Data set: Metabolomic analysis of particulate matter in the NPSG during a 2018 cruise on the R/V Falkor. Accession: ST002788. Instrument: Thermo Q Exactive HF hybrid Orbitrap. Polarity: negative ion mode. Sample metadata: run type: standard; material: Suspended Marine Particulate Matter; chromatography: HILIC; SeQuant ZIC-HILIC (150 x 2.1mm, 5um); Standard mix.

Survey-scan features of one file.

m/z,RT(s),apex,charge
168.004,269,8.3e4,-
115.039,270,1.0e5,-
137.940,271,9.2e4,-
61.010,272,1.8e5,-
172.062,272,1.4e5,-
229.144,272,8.5e4,-
131.053,273,2.2e5,-
99.019,273,1.7e5,-
303.145,273,1.2e5,-
227.201,273,1.2e5,-
347.172,273,1.1e5,-
61.002,274,4.6e5,-
137.035,274,1.3e5,-
170.030,274,1.1e5,-
135.066,274,8.8e4,-
74.024,275,4.0e5,-
315.145,277,1.1e5,-
80.964,278,2.9e5,-
238.949,278,1.4e5,-
113.060,278,1.2e5,-
92.024,279,4.3e5,-
154.087,279,1.1e5,-
307.140,279,1.1e5,-
116.927,281,4.5e5,-
227.201,281,1.2e5,-
110.043,281,8.9e4,-
101.034,281,8.5e4,-
61.009,282,1.7e5,-
78.918,282,1.4e5,-
108.056,282,1.2e5,-
152.046,282,8.3e4,-
60.974,283,1.8e5,-
257.103,283,1.3e5,-
60.869,284,4.1e5,-
158.007,284,9.4e4,-
227.092,285,9.4e4,-
331.177,285,9.3e4,-
363.166,285,8.6e4,-
231.087,287,2.0e5,-
198.956,287,1.3e5,-
219.124,287,1.1e5,-
210.059,287,8.1e4,-
391.198,288,6.8e4,-
118.040,289,4.4e5,-
134.035,289,4.3e5,-
171.067,289,4.0e5,-
131.035,289,3.8e5,-
148.051,289,3.8e5,-
150.066,289,3.5e5,-
163.062,289,3.2e5,-
122.035,289,2.9e5,-
157.051,289,2.9e5,-
133.051,289,2.9e5,-
175.062,289,2.5e5,-
107.024,289,2.3e5,-
147.067,289,2.3e5,-
162.066,289,2.2e5,-
217.108,289,1.8e5,-
146.071,289,1.4e5,-
191.093,289,1.2e5,-
201.113,289,1.1e5,-
65.997,289,5.0e5,-
65.013,289,4.8e5,-
82.029,289,4.6e5,-
136.051,289,3.6e5,-
111.055,289,3.3e5,-
186.078,289,2.7e5,-
99.019,289,2.5e5,-
110.035,289,2.4e5,-
138.066,289,2.2e5,-
84.008,289,1.8e5,-
96.056,289,1.7e5,-
93.008,289,1.3e5,-
154.086,289,8.3e4,-
60.869,290,4.0e5,-
128.034,290,9.5e4,-
61.017,291,2.1e5,-
142.962,291,1.1e5,-
73.028,292,4.0e5,-
347.171,292,1.6e5,-
275.114,292,1.3e5,-
214.080,292,1.1e5,-
155.999,293,1.2e5,-
101.034,293,8.5e4,-
61.027,294,2.7e5,-
331.176,294,9.7e4,-
188.939,294,8.2e4,-
187.062,295,1.4e5,-
60.967,296,3.4e5,-
227.349,296,1.7e5,-
303.145,297,1.1e5,-
60.983,298,4.9e5,-
60.974,298,1.5e5,-
101.023,298,1.1e5,-
305.124,298,7.9e4,-
103.039,299,8.9e4,-
60.957,299,2.4e5,-
157.015,299,1.4e5,-
60.979,300,1.3e5,-
75.008,300,1.2e5,-
